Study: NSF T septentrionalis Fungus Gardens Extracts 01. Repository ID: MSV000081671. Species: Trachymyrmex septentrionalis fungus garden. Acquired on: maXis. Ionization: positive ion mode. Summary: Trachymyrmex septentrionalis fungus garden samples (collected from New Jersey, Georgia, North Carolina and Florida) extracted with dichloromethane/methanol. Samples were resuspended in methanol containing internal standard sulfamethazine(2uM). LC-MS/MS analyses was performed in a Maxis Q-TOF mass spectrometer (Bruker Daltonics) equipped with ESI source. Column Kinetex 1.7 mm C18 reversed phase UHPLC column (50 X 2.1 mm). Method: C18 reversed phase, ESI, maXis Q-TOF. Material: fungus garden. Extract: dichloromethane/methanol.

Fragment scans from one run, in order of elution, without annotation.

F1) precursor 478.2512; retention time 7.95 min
'189.1658': 1, '205.0930': 1, '206.0713': 1, '207.1152': 1, '216.0917': 2, '220.1015': 1, '223.1373': 1, '227.0943': 1, '231.1179': 2, '232.1150': 1, '244.1110': 3, '245.0980': 2, '246.0963': 2, '251.0486': 1, '260.0986': 1, '293.1192': 1, '317.1139': 1, '326.1001': 1, '331.1933': 1, '332.0966': 1, '344.2677': 1, '349.2077': 1, '350.1685': 1, '360.1680': 2, '361.1790': 1, '362.1879': 1, '363.2069': 1, '383.3313': 1, '396.2632': 1, '402.3281': 1, '416.3504': 1, '423.3651': 1, '431.3420': 1, '446.4081': 1, '450.2462': 1, '478.2516': 100

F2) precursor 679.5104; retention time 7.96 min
'184.0731': 16, '185.1001': 21, '202.1541': 16, '225.2015': 16, '227.1387': 64, '229.1030': 13, '253.1907': 36, '269.2215': 100, '270.2235': 22, '271.2364': 13, '298.2125': 36, '325.2708': 20, '337.2840': 39, '340.2602': 32, '365.3149': 33, '369.2526': 14, '377.3079': 17, '380.3182': 15, '382.3090': 96, '383.3241': 32, '386.2913': 15, '395.3007': 14, '399.3270': 23, '425.3529': 26, '453.3385': 77, '454.3413': 25, '454.3670': 21, '467.3977': 31, '495.3857': 51, '522.4017': 15, '539.4425': 15, '563.5172': 19, '566.4279': 35, '567.4254': 14, '677.4030': 18, '677.4800': 32

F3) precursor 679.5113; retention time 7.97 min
'185.1301': 39, '225.1964': 46, '253.1897': 31, '269.2211': 55, '290.1427': 20, '298.2121': 85, '332.2274': 22, '336.2503': 21, '337.1080': 28, '340.2543': 29, '351.3036': 22, '365.2677': 43, '377.3142': 24, '382.3082': 79, '383.3174': 44, '385.3792': 23, '386.2949': 22, '425.3451': 34, '435.2122': 22, '453.3493': 27, '467.4013': 52, '496.3922': 30, '521.4151': 35, '538.4338': 21, '563.4714': 30, '563.4971': 33, '563.5375': 21, '564.5087': 22, '566.4238': 71, '567.4339': 31, '578.5242': 31, '664.4055': 25, '664.5394': 28, '676.3804': 31, '677.4287': 67, '677.4742': 100

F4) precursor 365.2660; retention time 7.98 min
'191.0897': 7, '202.0791': 6, '205.0946': 7, '206.0991': 8, '214.1576': 8, '218.1047': 8, '221.0957': 28, '229.1013': 16, '231.1245': 9, '232.0960': 10, '233.1305': 6, '234.1346': 10, '246.2280': 7, '247.1329': 20, '249.1186': 10, '253.0665': 14, '256.0836': 3, '256.1222': 11, '273.1367': 12, '282.1522': 7, '284.2943': 18, '287.0954': 8, '287.2050': 7, '319.1985': 8, '320.2244': 6, '321.0876': 8, '333.1611': 8, '334.1621': 5, '344.0779': 7, '363.1647': 6, '363.2047': 7, '363.2741': 5, '363.3426': 8, '365.2636': 100

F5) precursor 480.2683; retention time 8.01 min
'193.0953': 1, '228.0960': 1, '229.1000': 1, '230.0960': 1, '233.1125': 1, '244.1127': 14, '245.1163': 3, '246.1273': 3, '259.1645': 1, '269.2126': 1, '360.1888': 1, '402.2123': 1, '425.3482': 1, '478.2537': 6, '480.2682': 100

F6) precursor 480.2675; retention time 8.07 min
'231.1172': 3, '244.1101': 22, '245.1157': 4, '246.1250': 8, '257.1145': 4, '258.1333': 2, '360.1791': 3, '362.1864': 3, '364.1715': 5, '478.2544': 100, '478.3603': 2, '480.2656': 77

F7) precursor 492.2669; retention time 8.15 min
'173.1366': 2, '177.0901': 2, '189.1403': 2, '215.1752': 3, '219.0809': 4, '220.0790': 2, '229.1051': 5, '230.0957': 3, '232.1212': 2, '242.1132': 2, '243.1027': 4, '243.1224': 3, '244.1131': 23, '245.1205': 8, '245.1569': 3, '246.0940': 2, '248.1039': 2, '256.1111': 3, '257.1180': 4, '260.1044': 3, '261.1151': 2, '277.1075': 2, '339.1104': 2, '342.1314': 2, '342.2089': 2, '344.1501': 2, '357.1382': 2, '358.1335': 2, '363.2047': 2, '364.1620': 3, '378.1831': 5, '379.1976': 2, '399.3098': 2, '490.2444': 2, '490.3472': 3, '492.2685': 100

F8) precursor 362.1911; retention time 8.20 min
'183.1143': 5, '185.1313': 4, '191.0851': 4, '201.0742': 4, '202.0760': 3, '203.1062': 2, '215.0825': 7, '216.0987': 6, '217.0948': 2, '219.1171': 12, '219.8613': 2, '220.1088': 5, '222.1272': 2, '230.0921': 3, '231.1169': 7, '232.0773': 5, '244.1265': 2, '246.1363': 3, '251.1372': 7, '255.1974': 6, '268.3093': 6, '269.3051': 4, '283.1701': 3, '298.1409': 3, '330.1416': 3, '330.3174': 3, '337.2074': 4, '340.3185': 4, '360.1720': 4, '360.3639': 11, '362.1888': 100

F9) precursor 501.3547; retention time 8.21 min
'165.0860': 6, '181.1201': 23, '185.1180': 5, '192.0863': 8, '212.1497': 5, '225.1867': 6, '227.1839': 6, '227.9926': 5, '231.1780': 10, '233.0856': 8, '234.1475': 5, '239.0560': 6, '243.1154': 6, '251.0972': 6, '300.2719': 6, '310.3115': 5, '312.1678': 7, '325.2355': 12, '329.2449': 5, '332.3006': 9, '335.0681': 5, '339.2073': 7, '341.3223': 6, '344.1066': 5, '373.2065': 6, '420.3094': 6, '458.3668': 6, '464.4032': 6, '468.2805': 5, '471.2620': 6, '472.2543': 6, '478.2488': 5, '483.3472': 7, '485.3702': 6, '499.3384': 13, '501.3529': 100

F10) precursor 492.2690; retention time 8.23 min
'175.1483': 1, '184.0697': 1, '187.1052': 1, '197.0960': 1, '197.1328': 1, '199.1483': 1, '202.1690': 1, '203.1105': 1, '217.0965': 3, '219.1089': 1, '229.0989': 1, '230.0945': 1, '231.1163': 2, '231.1440': 1, '233.1392': 1, '239.1777': 1, '244.1115': 12, '245.1186': 5, '246.1215': 1, '247.1288': 1, '256.1196': 1, '258.1264': 1, '260.1028': 2, '270.1045': 1, '291.1119': 1, '324.2812': 1, '327.2743': 1, '360.1712': 1, '361.1618': 1, '376.2041': 2, '377.2111': 1, '378.1857': 1, '388.2784': 1, '490.3047': 1, '490.3840': 1, '492.2680': 100

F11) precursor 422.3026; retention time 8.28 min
'184.0746': 9, '192.9500': 8, '204.1831': 11, '207.1143': 20, '209.1334': 8, '210.1012': 7, '214.1224': 13, '239.1393': 7, '253.1663': 7, '265.1917': 6, '271.0684': 6, '273.1071': 10, '278.0618': 7, '289.1846': 10, '292.1006': 6, '299.8855': 6, '309.0662': 10, '325.2449': 7, '329.1779': 11, '332.7460': 11, '351.1954': 8, '352.2131': 8, '359.6768': 9, '363.3028': 8, '365.2484': 10, '370.2829': 10, '379.0399': 8, '388.3387': 7, '394.1137': 7, '404.2893': 26, '405.2943': 6, '406.2562': 7, '409.3519': 8, '420.1849': 10, '420.3420': 7, '422.3013': 100

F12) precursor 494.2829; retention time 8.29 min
'184.0972': 2, '188.1681': 1, '195.1197': 2, '216.0921': 3, '217.1056': 2, '230.1039': 2, '232.1194': 2, '244.1122': 22, '245.1143': 5, '245.1931': 2, '246.1030': 1, '246.1318': 2, '247.1078': 3, '260.1390': 2, '261.1449': 2, '270.1340': 2, '320.1414': 1, '329.1300': 2, '329.2397': 3, '351.1925': 1, '351.2967': 1, '353.1263': 1, '360.1701': 2, '361.1772': 1, '362.1524': 1, '362.1874': 2, '370.3086': 2, '373.1654': 1, '376.1898': 2, '378.1872': 3, '379.2278': 1, '398.3131': 1, '408.3133': 1, '492.2689': 54, '492.3781': 2, '494.2824': 100

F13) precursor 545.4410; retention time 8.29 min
'175.1071': 6, '177.1208': 4, '204.1750': 5, '231.1175': 10, '237.1808': 4, '237.2253': 11, '243.1729': 4, '247.2167': 4, '279.1030': 4, '286.1470': 4, '327.2317': 4, '329.2714': 4, '333.2117': 9, '334.2305': 5, '335.2202': 4, '342.7257': 5, '352.2675': 5, '367.2687': 4, '369.2824': 6, '370.1536': 4, '373.2392': 7, '374.2334': 5, '375.2477': 5, '397.3399': 5, '402.2752': 4, '415.2808': 5, '416.3047': 4, '435.3915': 5, '453.2952': 27, '454.2964': 15, '467.3183': 4, '485.3223': 100, '486.3276': 21, '487.3241': 7, '527.4323': 6, '545.4411': 4

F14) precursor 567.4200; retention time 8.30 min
'175.1096': 7, '179.0888': 9, '187.1524': 10, '199.1092': 8, '209.1301': 8, '211.0624': 11, '234.1037': 10, '234.1662': 9, '235.1477': 7, '236.1074': 10, '239.1331': 10, '247.1096': 6, '248.1339': 8, '251.1976': 10, '253.1957': 7, '262.1416': 14, '277.0796': 7, '280.1572': 22, '283.1044': 7, '291.1542': 8, '297.1993': 7, '311.2894': 21, '364.3376': 7, '368.3540': 49, '369.3696': 19, '391.2855': 7, '492.2375': 8, '504.2261': 9, '509.2194': 7, '509.3782': 7, '533.2115': 8, '535.2311': 8, '550.3962': 9, '564.4133': 7, '565.4346': 10, '567.4231': 100

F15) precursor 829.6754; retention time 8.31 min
'181.1027': 7, '184.0742': 100, '185.0831': 7, '203.1461': 7, '203.1743': 8, '217.1930': 10, '218.2013': 12, '225.1583': 7, '235.2030': 21, '275.2112': 9, '293.1226': 7, '327.2274': 7, '335.0848': 9, '417.2156': 7, '456.2426': 8, '463.3159': 7, '469.4028': 15, '477.3137': 7, '487.2869': 8, '487.4162': 35, '488.4144': 19, '505.4305': 34, '506.4232': 7, '551.2665': 7, '563.5029': 10, '573.4940': 11, '692.4689': 7, '700.4425': 8, '739.6150': 13, '778.5435': 11, '793.5067': 8, '809.6280': 7, '825.4791': 6, '826.5263': 9, '827.3963': 7, '827.4969': 10

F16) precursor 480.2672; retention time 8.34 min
'198.1284': 1, '216.0894': 1, '217.0902': 1, '230.0953': 1, '231.1154': 1, '232.1188': 1, '244.1118': 10, '245.1190': 5, '246.1282': 6, '247.1057': 1, '360.1728': 1, '361.1724': 1, '362.1880': 3, '478.2536': 44, '480.2663': 100

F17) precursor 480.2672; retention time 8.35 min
'191.0965': 1, '217.1101': 1, '218.1154': 1, '219.1195': 1, '228.0896': 1, '230.0966': 2, '231.1158': 2, '233.0895': 1, '237.1639': 1, '240.1846': 1, '243.1022': 1, '244.1132': 5, '245.1176': 2, '246.1256': 1, '247.1091': 1, '256.2232': 1, '269.1016': 1, '275.1626': 1, '279.1230': 1, '315.1866': 1, '325.2071': 1, '358.1610': 1, '360.1734': 1, '362.1895': 1, '404.2400': 1, '478.2514': 36, '478.4284': 1, '480.2669': 100

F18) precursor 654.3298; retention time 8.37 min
'193.1003': 6, '215.1420': 8, '221.1478': 6, '221.2259': 6, '226.1203': 7, '257.1313': 6, '305.1909': 6, '306.1778': 9, '329.1606': 6, '351.3001': 23, '352.2834': 19, '353.2874': 8, '365.3124': 12, '369.2151': 6, '369.3104': 43, '380.3408': 6, '387.3200': 9, '433.3280': 7, '505.3718': 8, '512.2438': 7, '525.1737': 10, '570.7917': 6, '581.2406': 54, '582.2469': 35, '609.3919': 6, '636.3223': 6, '636.5099': 7, '637.3052': 100, '638.3087': 18, '639.3102': 9, '639.4243': 8, '651.2839': 10, '651.4133': 7, '651.5781': 6, '652.5654': 6, '654.3361': 19

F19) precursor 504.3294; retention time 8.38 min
'173.0864': 11, '181.1170': 8, '203.0864': 10, '206.1317': 13, '218.1209': 13, '231.1195': 28, '232.1178': 11, '235.1130': 12, '236.1258': 25, '239.1473': 10, '241.1081': 8, '244.2144': 9, '245.2312': 11, '249.1324': 12, '253.1946': 10, '254.1364': 47, '258.1297': 15, '264.1532': 9, '301.2510': 9, '305.1748': 29, '308.1836': 11, '332.1856': 16, '332.2011': 20, '349.1890': 9, '365.1306': 9, '372.1477': 11, '376.2939': 9, '388.2390': 13, '392.2026': 62, '430.3456': 9, '444.3064': 100, '445.3069': 12, '472.2053': 11, '488.2497': 10, '502.3593': 9, '504.3329': 84

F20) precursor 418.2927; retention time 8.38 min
'176.0900': 13, '180.9197': 8, '184.0794': 16, '187.0828': 13, '191.1777': 12, '197.0995': 10, '206.1276': 9, '207.1420': 19, '232.0513': 14, '232.0952': 11, '235.1317': 15, '236.1461': 31, '238.1454': 11, '238.1650': 9, '241.0366': 11, '252.1222': 9, '252.1509': 8, '254.1381': 11, '255.0720': 10, '272.1745': 12, '273.9973': 9, '295.1157': 13, '306.1624': 7, '310.3106': 7, '318.1273': 13, '325.2070': 8, '326.6555': 14, '336.1394': 8, '336.1825': 9, '337.2066': 7, '361.1837': 8, '362.2426': 7, '403.2758': 12, '416.2895': 14, '416.3628': 9, '418.2914': 100

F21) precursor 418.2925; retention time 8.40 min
'169.0982': 17, '171.1386': 23, '184.0759': 13, '185.0087': 10, '188.1213': 20, '189.0982': 22, '199.0566': 13, '209.0933': 11, '211.0885': 17, '213.1225': 13, '222.1358': 15, '223.0325': 14, '223.1281': 27, '228.1054': 22, '232.0982': 10, '236.1433': 14, '237.1249': 15, '238.1624': 12, '240.1327': 14, '245.2320': 16, '251.1640': 17, '252.1150': 11, '256.0851': 5, '289.0534': 11, '290.1509': 11, '301.1732': 17, '304.1527': 9, '306.1682': 32, '319.1980': 14, '333.1583': 18, '338.2119': 17, '359.2080': 10, '375.1353': 17, '416.2424': 10, '416.2708': 11, '418.2946': 100

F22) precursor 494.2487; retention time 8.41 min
'177.0972': 3, '194.0613': 2, '216.0962': 4, '227.0999': 3, '231.1164': 11, '232.1176': 3, '233.1329': 3, '242.1053': 3, '244.1120': 55, '244.1920': 3, '245.1131': 14, '247.1151': 6, '248.1042': 4, '256.1108': 5, '257.1212': 5, '258.1249': 3, '261.1466': 3, '270.1253': 3, '271.1364': 3, '291.2040': 3, '304.1163': 2, '313.1961': 2, '343.1498': 5, '358.1583': 3, '361.1505': 3, '364.1719': 11, '366.1236': 3, '374.1649': 3, '374.1922': 4, '376.2042': 4, '377.1735': 2, '378.1927': 5, '379.1825': 2, '386.1876': 5, '402.2233': 4, '492.2679': 100

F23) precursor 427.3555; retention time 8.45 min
'163.1960': 26, '175.1091': 27, '175.1583': 28, '176.1452': 26, '177.1286': 21, '185.0530': 23, '187.1503': 31, '189.1580': 33, '205.0202': 22, '210.1332': 25, '211.1044': 26, '212.1481': 29, '225.1672': 21, '227.1459': 27, '228.1520': 22, '232.1053': 21, '237.1284': 31, '248.1552': 26, '253.1953': 39, '255.1707': 30, '257.1913': 27, '269.1929': 31, '271.2029': 58, '285.1892': 27, '287.1993': 23, '291.2709': 58, '299.2710': 36, '311.2380': 45, '320.2283': 22, '343.2308': 25, '360.2841': 26, '370.3262': 23, '393.3472': 46, '408.3549': 28, '409.3448': 100, '424.4715': 22

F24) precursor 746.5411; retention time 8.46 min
'184.0699': 89, '231.2053': 14, '254.2461': 17, '260.2375': 77, '261.2634': 11, '265.2521': 14, '272.2600': 28, '276.2283': 19, '278.2495': 14, '294.2407': 14, '299.2605': 21, '301.2629': 12, '301.2939': 11, '310.3069': 11, '336.2909': 19, '353.3005': 11, '365.1700': 12, '431.1024': 12, '433.1678': 11, '487.1994': 12, '509.2910': 11, '515.4682': 13, '526.5067': 12, '532.4727': 30, '548.4574': 11, '566.4735': 16, '575.4935': 12, '601.5273': 27, '602.5315': 27, '603.5314': 100, '604.5239': 25, '605.5531': 35, '686.3951': 11, '743.3693': 22, '744.3748': 31, '744.5001': 11

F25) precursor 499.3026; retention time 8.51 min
'191.0841': 5, '192.0972': 6, '202.0816': 6, '207.1140': 6, '217.0988': 8, '218.1000': 5, '219.0820': 6, '220.1057': 6, '229.1012': 32, '232.1076': 8, '232.1327': 6, '236.1216': 6, '240.1685': 5, '244.1085': 9, '247.1123': 16, '248.1095': 11, '255.1174': 6, '257.1175': 7, '269.1517': 6, '305.2338': 5, '335.2229': 16, '347.1620': 6, '362.1522': 5, '379.2038': 6, '387.2274': 9, '388.2300': 5, '396.1604': 5, '400.2028': 5, '457.9105': 6, '464.3063': 5, '481.2420': 6, '483.3516': 9, '496.2395': 5, '496.3113': 32, '497.3022': 16, '499.3063': 100

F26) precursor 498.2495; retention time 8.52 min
'178.0784': 6, '189.0726': 7, '191.0850': 5, '202.0754': 8, '203.0839': 7, '205.0957': 19, '217.1053': 24, '218.0805': 7, '218.1034': 6, '219.1162': 44, '220.1231': 29, '225.1249': 11, '228.0905': 20, '229.1001': 100, '230.1021': 25, '231.1116': 10, '232.0862': 8, '233.1235': 14, '244.1070': 17, '246.1120': 7, '247.1120': 80, '248.1163': 27, '256.1233': 7, '258.1252': 8, '260.1372': 6, '265.1280': 5, '299.1972': 7, '335.2209': 10, '339.2992': 6, '366.1859': 8, '376.1942': 6, '379.1728': 6, '391.2235': 6, '495.2890': 52, '495.3372': 6, '496.2882': 68

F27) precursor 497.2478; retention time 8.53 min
'177.0703': 4, '178.0775': 5, '191.0828': 9, '204.0892': 7, '205.0986': 5, '215.0838': 6, '217.1020': 17, '219.0912': 4, '219.1176': 56, '220.1220': 9, '225.1242': 6, '229.1025': 97, '230.1089': 14, '231.1141': 7, '233.1027': 8, '243.1162': 4, '244.1139': 24, '245.1183': 11, '246.1218': 5, '247.1135': 59, '248.1141': 8, '257.1077': 6, '258.1307': 4, '270.1222': 5, '271.1232': 4, '299.2053': 4, '335.2132': 4, '345.1751': 4, '349.1597': 4, '364.1661': 4, '388.2004': 5, '389.2112': 6, '404.2286': 5, '411.3294': 5, '494.2816': 100, '495.2859': 92

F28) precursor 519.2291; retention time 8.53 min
'176.1165': 7, '184.0700': 5, '187.1427': 7, '205.0981': 6, '217.1270': 6, '219.2175': 6, '222.0749': 5, '227.0525': 4, '229.0993': 7, '230.2789': 7, '268.1512': 7, '268.3027': 4, '273.1872': 5, '282.0641': 5, '307.2629': 5, '333.2186': 5, '344.9802': 7, '349.1887': 9, '365.2084': 5, '373.3334': 8, '374.1512': 5, '387.2141': 4, '391.3112': 7, '433.3175': 4, '436.1559': 7, '442.3625': 5, '460.3748': 4, '475.1637': 10, '479.2231': 6, '483.3972': 5, '490.2036': 5, '501.4076': 6, '502.4310': 7, '516.3826': 6, '517.3543': 25, '519.2283': 100

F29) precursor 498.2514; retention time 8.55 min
'181.1003': 6, '191.0876': 8, '201.1740': 6, '203.0739': 10, '204.0956': 9, '205.1014': 9, '217.0983': 9, '219.1187': 28, '220.0831': 6, '225.1176': 9, '229.1006': 56, '230.1030': 13, '231.0994': 9, '233.0930': 15, '233.1287': 11, '236.0894': 8, '237.1123': 6, '237.1699': 6, '243.1049': 9, '244.1071': 17, '246.1200': 7, '247.1133': 38, '248.1127': 6, '249.1297': 10, '256.1183': 9, '257.1227': 6, '299.1938': 6, '334.1787': 6, '345.1910': 6, '378.2413': 5, '389.2101': 15, '390.2145': 10, '411.3179': 10, '495.2838': 100, '496.2983': 58, '498.2567': 7

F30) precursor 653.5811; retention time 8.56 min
'177.0561': 30, '180.0959': 32, '181.1400': 36, '201.0974': 29, '229.1406': 28, '237.2199': 43, '257.2249': 40, '275.1990': 33, '287.2103': 29, '294.2150': 31, '299.2093': 29, '301.2646': 34, '311.0746': 29, '331.1031': 31, '333.2892': 92, '337.3303': 29, '351.3048': 80, '352.2893': 100, '353.2948': 58, '360.1866': 43, '365.3115': 53, '366.3026': 60, '369.3106': 62, '379.3372': 39, '412.2000': 32, '489.2837': 35, '581.2466': 65, '595.2922': 35, '622.2726': 32, '622.3647': 31, '623.2438': 37, '651.2802': 39, '651.3984': 87, '651.4298': 69, '651.5461': 35, '653.5831': 66

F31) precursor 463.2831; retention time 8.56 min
'199.1959': 14, '207.1365': 22, '209.0795': 12, '213.0875': 19, '215.0392': 13, '220.0671': 14, '223.2015': 13, '227.0379': 15, '229.1030': 13, '233.1151': 15, '239.1231': 15, '239.1784': 12, '249.1423': 17, '267.1740': 13, '277.1977': 12, '278.0717': 16, '281.2151': 12, '283.2367': 17, '304.1357': 18, '308.2891': 12, '328.1744': 12, '339.3064': 11, '347.1794': 13, '355.2229': 100, '358.1806': 18, '365.2701': 16, '378.3516': 13, '379.2204': 14, '399.3365': 30, '400.3206': 14, '428.2504': 20, '445.4224': 12, '446.3972': 21, '460.3483': 21, '461.2688': 11, '463.2786': 86

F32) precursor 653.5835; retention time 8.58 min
'195.1386': 12, '223.0884': 13, '237.2210': 36, '239.2305': 15, '244.0838': 14, '245.1471': 13, '247.0725': 15, '255.2132': 21, '256.1081': 12, '264.1219': 13, '273.0231': 16, '275.1637': 14, '296.1411': 13, '300.2004': 17, '306.2754': 16, '324.2847': 14, '333.2868': 13, '351.3041': 100, '351.3456': 15, '352.2844': 33, '362.2130': 14, '369.3051': 80, '380.3092': 14, '387.3172': 16, '399.3530': 14, '400.3575': 23, '435.2877': 12, '491.3677': 13, '581.2300': 30, '597.3342': 15, '622.2923': 17, '623.2805': 16, '651.2845': 14, '651.3584': 20, '651.4326': 13, '653.5802': 22

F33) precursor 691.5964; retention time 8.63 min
'175.1113': 18, '213.1091': 25, '232.1818': 20, '239.0866': 20, '242.1113': 19, '260.2455': 19, '267.1778': 17, '289.0999': 20, '305.0432': 20, '312.1121': 17, '321.1543': 18, '330.2764': 25, '337.2765': 18, '349.1599': 30, '366.2994': 17, '371.2558': 26, '377.3173': 100, '378.2975': 79, '391.2673': 18, '395.3319': 79, '396.3329': 19, '402.1894': 19, '412.3632': 21, '413.3435': 20, '423.3611': 20, '528.2971': 22, '573.3077': 17, '577.5142': 29, '586.2074': 18, '608.2972': 52, '630.2653': 17, '635.4844': 21, '676.6063': 18, '689.4285': 61, '689.4869': 64, '691.6037': 26

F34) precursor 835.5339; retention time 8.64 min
'184.0727': 65, '185.0762': 6, '197.1330': 8, '224.0711': 6, '225.1143': 7, '231.1151': 10, '251.1752': 6, '295.1882': 7, '305.2062': 12, '306.0652': 7, '313.2713': 19, '314.2877': 8, '320.2256': 6, '337.1715': 9, '337.2801': 9, '356.1425': 8, '422.2998': 7, '481.3908': 8, '502.1004': 8, '507.7505': 7, '515.2006': 6, '530.2480': 7, '540.1710': 6, '551.2546': 8, '572.4756': 7, '573.4907': 7, '574.4954': 7, '575.5034': 100, '576.5032': 50, '577.5165': 10, '590.4123': 6, '618.4893': 8, '731.4666': 7, '803.5015': 6, '832.5219': 8, '833.5352': 12

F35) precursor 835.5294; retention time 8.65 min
'173.0934': 6, '184.0730': 33, '185.1341': 6, '201.1696': 6, '205.1248': 6, '229.1179': 11, '237.1688': 9, '260.0896': 7, '261.1270': 7, '263.2425': 11, '275.2035': 8, '301.2016': 6, '361.2249': 6, '406.3210': 7, '479.3501': 6, '493.3801': 8, '500.2989': 6, '520.3584': 6, '539.2827': 8, '553.2734': 8, '573.4822': 9, '574.5028': 9, '575.5016': 100, '576.1488': 6, '576.5102': 22, '577.5400': 6, '605.2200': 6, '708.4062': 7, '731.4880': 10, '770.4255': 6, '781.5745': 8, '808.3970': 6, '831.5239': 12, '833.5596': 9, '833.7280': 7, '835.5397': 11

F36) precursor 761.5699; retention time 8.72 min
'182.1133': 10, '184.0741': 100, '185.0777': 24, '186.0784': 10, '198.1572': 6, '204.0909': 8, '217.1163': 7, '231.2116': 7, '233.2184': 7, '244.1262': 10, '262.1839': 7, '263.2417': 7, '272.2549': 23, '274.2249': 7, '274.2525': 11, '287.2799': 6, '290.2469': 9, '291.2515': 13, '292.2911': 7, '308.2650': 9, '349.1881': 7, '350.2731': 10, '467.3648': 6, '575.5058': 68, '576.5005': 25, '578.5224': 8, '580.4899': 8, '603.5317': 7, '617.5453': 24, '618.5522': 30, '661.5165': 7, '729.4534': 8, '758.3796': 11, '759.3525': 9, '759.4492': 8, '759.5057': 7

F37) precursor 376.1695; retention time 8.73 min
'181.0916': 1, '189.1167': 2, '192.1012': 1, '195.1184': 8, '196.1208': 3, '197.1362': 2, '207.1139': 1, '209.0919': 2, '209.1275': 2, '210.1409': 12, '211.1374': 1, '211.2359': 2, '217.0981': 2, '223.1467': 2, '228.0757': 2, '233.1155': 2, '234.1374': 4, '235.1559': 1, '236.1478': 2, '239.0308': 1, '244.1103': 2, '245.0906': 1, '249.1624': 3, '250.1745': 1, '251.1708': 3, '272.1084': 4, '315.1718': 1, '317.1306': 2, '332.1499': 1, '356.1934': 2, '359.1664': 2, '360.1353': 1, '374.0331': 1, '374.1470': 2, '374.2855': 1, '376.1692': 100

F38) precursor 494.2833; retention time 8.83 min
'217.0987': 1, '229.1052': 1, '231.1141': 2, '233.0813': 1, '233.2584': 1, '243.1046': 1, '244.1137': 7, '245.0948': 1, '246.1275': 2, '247.1100': 1, '247.1446': 1, '248.1090': 3, '249.1143': 2, '256.2189': 2, '259.2417': 2, '260.1439': 2, '260.2434': 1, '261.1506': 1, '262.1253': 2, '263.1222': 1, '272.1393': 2, '274.1429': 1, '357.2023': 1, '359.1453': 1, '360.1754': 1, '361.1739': 1, '362.1577': 1, '364.1750': 1, '375.1507': 1, '378.1871': 2, '388.2072': 3, '389.2105': 2, '402.2183': 1, '492.2688': 17, '492.4096': 1, '494.2820': 100

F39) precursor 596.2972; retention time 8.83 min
'187.1581': 4, '199.0940': 3, '208.1233': 4, '209.1359': 3, '215.1164': 4, '221.1149': 4, '225.1320': 4, '232.1155': 4, '235.1012': 4, '244.1181': 14, '247.1082': 3, '252.1434': 3, '257.1240': 3, '271.1052': 3, '278.1169': 4, '284.2932': 4, '291.1622': 4, '315.1606': 4, '345.1570': 3, '350.1551': 4, '351.1450': 3, '351.1725': 4, '363.1531': 4, '364.1721': 6, '374.1838': 3, '443.3862': 3, '463.2932': 4, '467.2157': 3, '479.2563': 3, '480.2296': 18, '481.2988': 4, '516.2704': 4, '594.2855': 8, '594.3647': 4, '594.5941': 4, '596.2962': 100

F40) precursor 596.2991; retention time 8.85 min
'177.1656': 4, '183.0988': 4, '195.1391': 4, '201.0371': 3, '220.0612': 4, '231.1196': 3, '233.0908': 3, '244.1100': 16, '245.1183': 7, '251.1374': 4, '272.1498': 3, '276.2062': 3, '280.2642': 4, '296.1240': 3, '301.2187': 3, '308.3064': 3, '312.2269': 3, '348.1708': 3, '350.1639': 6, '360.1778': 6, '364.1642': 3, '389.2846': 3, '467.2153': 4, '478.2790': 3, '480.2304': 11, '489.4025': 3, '499.2818': 3, '505.4930': 3, '507.3420': 4, '574.3499': 4, '593.2755': 4, '593.3936': 4, '593.4703': 12, '594.3004': 6, '594.4869': 4, '596.2990': 100
